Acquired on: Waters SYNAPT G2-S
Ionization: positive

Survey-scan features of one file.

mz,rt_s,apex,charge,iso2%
432.8522,8,1.8e3,-,-
203.1441,8,1.4e3,-,-
348.8520,8,1.2e3,-,-
449.3737,13,2.3e3,-,-
299.1625,13,2.1e3,-,-
328.8979,13,1.8e3,-,-
394.9187,13,1.7e3,-,-
460.8690,13,1.5e3,-,-
311.1884,14,1.7e3,-,-
522.8374,14,1.5e3,-,-
678.7935,15,1.4e3,-,-
454.8467,16,1.9e3,-,-
481.2940,16,1.8e3,-,-
432.8484,17,2.1e3,-,-
553.3920,17,1.6e3,-,-
397.1720,19,1.7e3,-,-
315.1105,22,1.3e4,-,-
285.2506,22,6.1e3,-,-
321.1570,22,4.7e3,-,-
285.3398,22,4.4e3,-,-
333.1212,22,3.0e3,-,-
195.2239,22,2.1e3,-,-
547.3252,23,2.3e5,1,7
325.0974,23,1.3e5,1,44
301.1519,23,5.6e4,1,-
193.1204,23,2.9e4,1,-
96.0449,23,2.8e4,-,-
561.3044,23,2.2e4,1,17
625.2681,23,1.7e4,1,25
271.0629,23,1.4e4,1,-
178.0869,23,1.4e4,1,-
233.0600,23,1.1e4,-,-
285.5484,23,9.1e3,-,-
586.2574,23,9.1e3,-,-
217.0954,23,7.5e3,-,-
431.0848,23,6.9e3,-,-
385.0820,23,6.8e3,-,-
303.1304,23,6.7e3,-,-
377.1639,23,6.5e3,-,-
263.1761,23,6.5e3,-,-
275.1166,23,6.2e3,-,-
315.1318,23,5.9e3,-,-
262.1779,23,5.7e3,-,-
285.5004,23,5.3e3,-,-
285.6305,23,5.1e3,-,-
259.0330,23,4.9e3,-,-
135.0557,23,4.6e3,-,-
215.0794,23,4.5e3,-,-
231.0538,23,4.2e3,-,-
273.0787,23,4.1e3,-,-
385.0493,23,4.1e3,-,-
285.4554,23,3.9e3,-,-
153.1278,23,3.9e3,-,-
293.1497,23,3.6e3,-,-
225.1100,23,3.5e3,-,-
199.0845,23,3.5e3,-,-
623.2738,23,3.5e3,-,-
55.0547,23,3.2e3,-,-
295.0375,23,3.1e3,-,-
177.3657,23,3.1e3,-,-
131.0609,23,3.0e3,-,-
285.5947,23,2.9e3,-,-
447.0522,23,2.9e3,-,-
195.4719,23,2.8e3,-,-
453.2734,23,2.6e3,-,-
247.1060,23,2.5e3,-,-
401.0200,23,2.4e3,-,-
191.0820,23,2.2e3,-,-
209.0918,23,2.0e3,-,-
285.1575,24,6.4e6,1,1
177.1028,24,2.6e6,1,1
195.1132,24,2.4e6,1,1
299.1367,24,3.4e5,1,23
149.0715,24,2.4e5,1,-
72.0814,24,1.7e5,1,-
123.0558,24,1.5e5,1,-
347.1282,24,1.3e5,1,5
105.0453,24,8.6e4,1,3
255.0907,24,7.0e4,1,-
110.0605,24,5.7e4,1,-
124.0398,24,5.3e4,-,-
277.1550,24,4.1e4,1,-
317.1475,24,4.1e4,1,-
609.2955,24,3.6e4,1,-
331.1630,24,3.3e4,1,-
106.0293,24,3.3e4,-,-
138.0554,24,2.6e4,-,-
273.1012,24,2.5e4,1,-
579.2627,24,2.1e4,1,28
257.1061,24,1.9e4,1,20
279.1701,24,1.8e4,1,-
415.1153,24,1.8e4,1,-
361.1889,24,1.6e4,1,24
421.2149,24,1.4e4,2,-
333.1425,24,1.2e4,1,30
317.0952,24,1.2e4,1,-
259.1419,24,1.2e4,1,-
279.0654,24,1.1e4,-,-
257.0347,24,1.0e4,-,-
279.1934,24,9.9e3,-,-
179.1186,24,9.5e3,-,-
349.1751,24,9.4e3,1,-
269.1837,24,9.0e3,-,-
363.1001,24,8.9e3,-,-
547.1063,24,8.8e3,-,-
471.0752,24,8.3e3,1,-
207.1132,24,7.9e3,-,-
159.0921,24,7.7e3,-,-
413.2333,24,7.6e3,2,-
361.1070,24,7.6e3,1,-
339.2064,24,7.5e3,-,-
371.2306,24,7.3e3,-,-
285.7400,24,6.9e3,-,-
285.5548,24,6.7e3,-,-
237.1600,24,6.2e3,-,-
324.0893,24,6.0e3,-,-
361.1684,24,5.5e3,-,-
249.0323,24,5.5e3,-,-
285.6818,24,5.2e3,-,-
78.0343,24,4.9e3,-,-
285.7570,24,4.9e3,-,-
251.0704,24,4.4e3,-,-
291.1321,24,4.3e3,-,-
469.2673,24,4.3e3,-,-
385.2097,24,4.0e3,-,-
285.6116,24,4.0e3,-,-
582.2688,24,3.8e3,-,-
237.1235,24,3.8e3,-,-
369.2152,24,3.6e3,-,-
285.4489,24,3.6e3,-,-
282.1491,24,3.6e3,-,-
135.1174,24,3.6e3,-,-
287.1073,24,3.3e3,-,-
427.2203,24,3.2e3,-,-
303.1673,24,3.0e3,-,-
305.1103,24,2.9e3,-,-
313.1546,24,2.8e3,-,-
323.0791,24,2.6e3,-,-
531.3513,24,2.5e3,-,-
239.1129,24,2.3e3,-,-
269.1519,24,2.2e3,-,-
267.0423,24,2.2e3,-,-
483.1025,24,1.9e3,-,-
587.2640,25,2.1e4,1,57
315.1933,25,2.0e4,1,-
314.9403,25,5.7e3,-,-
285.6907,25,5.7e3,-,-
245.0899,25,5.7e3,-,-
285.7180,25,5.4e3,-,-
315.1682,25,4.9e3,-,-
201.1001,25,4.8e3,-,-
351.1220,25,4.6e3,-,-
171.1383,25,4.6e3,-,-
285.4339,25,4.5e3,3,-
285.6609,25,3.0e3,-,-
285.5148,25,2.9e3,-,-
518.1937,25,2.7e3,-,-
393.1362,25,2.6e3,-,-
437.1914,25,2.5e3,-,-
175.0875,25,2.2e3,-,-
251.1253,25,2.1e3,-,-
210.9929,25,2.0e3,-,-
238.8854,25,1.9e3,-,-
234.8839,25,1.7e3,-,-
285.1209,26,7.7e3,-,-
285.3700,26,6.9e3,3,-
377.1835,26,6.1e3,-,-
285.5311,26,5.5e3,-,-
285.4036,26,4.3e3,-,-
177.4297,26,4.0e3,-,-
177.2833,26,4.0e3,-,-
285.2965,26,3.8e3,-,-
232.8910,26,3.1e3,-,-
273.1576,26,2.7e3,-,-
335.1580,27,4.3e3,-,-
286.1385,27,2.9e3,-,-
548.1082,27,2.9e3,-,-
316.1139,27,2.5e3,-,-
286.8989,27,2.2e3,-,-
105.0703,27,1.9e3,-,-
285.4669,28,3.9e3,-,-
285.5644,28,3.0e3,-,-
339.0767,28,1.8e3,-,-
392.0774,29,2.3e3,-,-
284.2948,29,1.6e3,-,-
393.0815,32,1.4e3,-,-
278.9141,33,1.8e3,-,-
401.1669,33,1.7e3,-,-
443.3036,33,1.6e3,-,-
130.0326,33,1.6e3,-,-
317.0684,34,1.9e3,-,-
256.9291,34,1.5e3,-,-
351.1313,34,1.5e3,-,-
620.8013,34,1.4e3,-,-
226.8961,34,1.4e3,-,-
285.2773,35,2.2e3,-,-
444.8357,35,2.1e3,-,-
272.9456,35,1.7e3,-,-
154.9960,35,1.6e3,-,-
491.3131,35,1.6e3,-,-
232.8900,36,2.0e3,-,-
171.0999,36,1.5e3,-,-
604.7900,37,1.8e3,-,-
667.6057,37,1.8e3,-,-
400.8735,37,1.6e3,-,-
481.2617,37,1.5e3,-,-
307.1917,37,1.5e3,-,-
454.8460,38,2.7e3,-,-
369.2315,38,2.4e3,-,-
437.2354,38,2.0e3,-,-
279.1604,38,1.9e3,-,-
351.8961,38,1.9e3,-,-
626.7803,38,1.8e3,-,-
460.8666,40,1.7e3,-,-
420.8272,40,1.6e3,-,-
494.7818,40,1.5e3,-,-
551.6323,40,1.4e3,-,-
277.2146,40,1.1e3,-,-
553.3917,41,2.2e3,-,-
221.1535,41,1.8e3,-,-
329.2193,41,1.7e3,-,-
265.0240,41,1.6e3,-,-
568.7831,41,1.5e3,-,-
480.2973,41,1.3e3,-,-
246.9042,41,1.3e3,-,-
336.9128,41,1.2e3,-,-
299.1909,42,2.2e3,-,-
448.8328,42,1.8e3,-,-
299.2736,42,1.6e3,-,-
485.3029,42,1.6e3,-,-
416.3728,42,1.4e3,-,-
282.2047,42,1.3e3,-,-
332.8505,42,1.3e3,-,-
386.8635,43,2.4e3,-,-
150.9673,43,2.3e3,-,-
276.9983,43,1.8e3,-,-
239.0100,43,1.5e3,-,-
408.8736,44,1.4e3,-,-
250.9654,44,1.3e3,-,-
186.9688,44,1.3e3,-,-
308.9092,46,1.7e3,-,-
500.8005,46,1.6e3,-,-
250.1792,46,1.6e3,-,-
149.0028,46,1.5e3,-,-
302.9336,46,1.4e3,-,-
234.9118,46,1.2e3,-,-
219.0276,46,1.2e3,-,-
220.8745,46,1.2e3,-,-
396.8843,47,2.2e3,-,-
302.8552,47,1.7e3,-,-
464.8729,47,1.3e3,-,-
283.9083,47,1.3e3,-,-
195.0881,47,1.3e3,-,-
272.9482,48,1.7e3,-,-
121.0653,48,1.7e3,-,-
311.1875,48,1.6e3,-,-
492.8430,48,1.6e3,-,-
175.1316,48,1.4e3,-,-
478.8105,50,2.0e3,-,-
685.4343,50,1.6e3,-,-
636.7694,50,1.6e3,-,-
300.9468,50,1.4e3,-,-
237.1470,50,1.3e3,-,-
402.9031,50,1.3e3,-,-
213.1466,50,1.3e3,-,-
292.8990,50,1.2e3,-,-
516.4156,51,1.7e3,-,-
257.1489,51,1.6e3,-,-
258.8965,51,1.5e3,-,-
221.1622,51,1.4e3,-,-
172.9440,51,1.4e3,-,-
304.9996,51,1.3e3,-,-
694.6332,51,1.3e3,-,-
562.7682,51,1.3e3,-,-
318.9036,52,2.5e3,-,-
337.0525,52,2.0e3,-,-
329.8975,52,1.7e3,-,-
199.9420,52,1.7e3,-,-
234.9265,52,1.6e3,-,-
330.8962,52,1.4e3,-,-
332.8532,52,1.2e3,-,-
239.0891,52,1.1e3,-,-
150.9471,53,1.4e3,-,-
284.2949,53,1.4e3,-,-
446.8270,53,1.3e3,-,-
641.5899,54,1.7e3,-,-
401.1658,54,1.6e3,-,-
420.8636,54,1.4e3,-,-
157.0841,54,1.4e3,-,-
307.2380,54,1.3e3,-,-
299.1914,55,2.1e3,-,-
382.8636,55,2.0e3,-,-
359.2412,55,1.9e3,-,-
266.8847,55,1.7e3,-,-
632.7963,55,1.7e3,-,-
551.6320,55,1.6e3,-,-
118.9465,55,1.4e3,-,-
247.9288,55,1.4e3,-,-
328.8924,56,3.2e3,-,-
432.8493,56,2.1e3,-,-
290.9042,56,1.9e3,-,-
506.8138,56,1.8e3,-,-
432.8129,56,1.7e3,-,-
231.9087,56,1.2e3,-,-
240.8851,57,2.3e3,-,-
413.2293,57,1.9e3,-,-
327.2231,57,1.7e3,-,-
368.8844,57,1.5e3,-,-
224.9283,57,1.4e3,-,-
658.8116,57,1.4e3,-,-
217.0686,57,1.3e3,-,-
361.3269,59,1.6e3,-,-
203.1434,59,1.4e3,-,-
620.7988,59,1.4e3,-,-
256.9057,59,1.3e3,-,-
516.8137,60,2.0e3,-,-
292.9009,60,1.4e3,-,-
369.1413,60,1.3e3,-,-
233.9314,60,1.2e3,-,-
197.0062,60,1.2e3,-,-
337.1819,60,1.2e3,-,-
308.9088,61,2.0e3,-,-
231.0488,61,1.6e3,-,-
427.2464,61,1.3e3,-,-
153.0344,61,1.3e3,-,-
555.3685,62,2.0e3,-,-
339.1963,62,1.8e3,-,-
173.0289,62,1.3e3,-,-
397.1715,62,1.3e3,-,-
237.1476,62,1.1e3,-,-
240.8756,63,2.3e3,-,-
286.8965,63,1.9e3,-,-
196.9208,63,1.8e3,-,-
641.5907,63,1.7e3,-,-
172.1530,63,1.5e3,-,-
416.3731,63,1.5e3,-,-
265.0233,63,1.4e3,-,-
446.8300,63,1.4e3,-,-
385.1767,63,1.3e3,-,-
692.6178,64,1.4e3,-,-
448.8268,65,2.1e3,-,-
604.7926,65,1.9e3,-,-
261.0214,65,1.7e3,-,-
282.2045,65,1.3e3,-,-
252.9082,66,1.9e3,-,-
420.8275,66,1.7e3,-,-
371.2923,66,1.5e3,-,-
173.0064,66,1.4e3,-,-
144.9966,68,1.8e3,-,-
226.8954,68,1.5e3,-,-
522.8368,68,1.5e3,-,-
286.8836,68,1.5e3,-,-
276.9985,68,1.5e3,-,-
605.4527,68,1.2e3,-,-
219.0274,68,1.2e3,-,-
317.0682,68,1.1e3,-,-
622.8415,70,1.9e3,-,-
304.9996,70,1.3e3,-,-
461.2849,70,1.3e3,-,-
374.3260,70,1.2e3,-,-
292.9158,70,1.2e3,-,-
348.8564,71,2.6e3,-,-
149.0031,71,1.5e3,-,-
272.8804,71,1.5e3,-,-
384.8572,71,1.5e3,-,-
152.9801,71,1.3e3,-,-
454.8382,71,1.1e3,-,-
386.8639,72,2.2e3,-,-
266.8867,72,1.6e3,-,-
678.7941,72,1.6e3,-,-
317.2445,72,1.5e3,-,-
401.1664,72,1.5e3,-,-
239.1275,72,1.4e3,-,-
194.9531,72,1.3e3,-,-
481.2930,74,2.4e3,-,-
236.1726,74,1.3e3,-,-
315.0714,74,1.2e3,-,-
478.8101,75,2.0e3,-,-
151.0008,75,1.7e3,-,-
626.7805,75,1.6e3,-,-
362.8672,75,1.6e3,-,-
238.8856,75,1.5e3,-,-
178.1312,75,1.5e3,-,-
240.2320,75,1.5e3,-,-
359.2400,75,1.5e3,-,-
231.2515,75,1.5e3,-,-
437.2352,78,1.9e3,-,-
351.1310,78,1.9e3,-,-
392.8808,78,1.8e3,-,-
506.8156,78,1.8e3,-,-
183.0968,78,1.6e3,-,-
191.9420,78,1.5e3,-,-
100.9915,78,1.3e3,-,-
632.7970,79,2.2e3,-,-
298.9109,79,1.8e3,-,-
364.8254,79,1.7e3,-,-
257.1486,79,1.7e3,-,-
240.9280,79,1.7e3,-,-
385.1743,79,1.7e3,-,-
339.1984,79,1.6e3,-,-
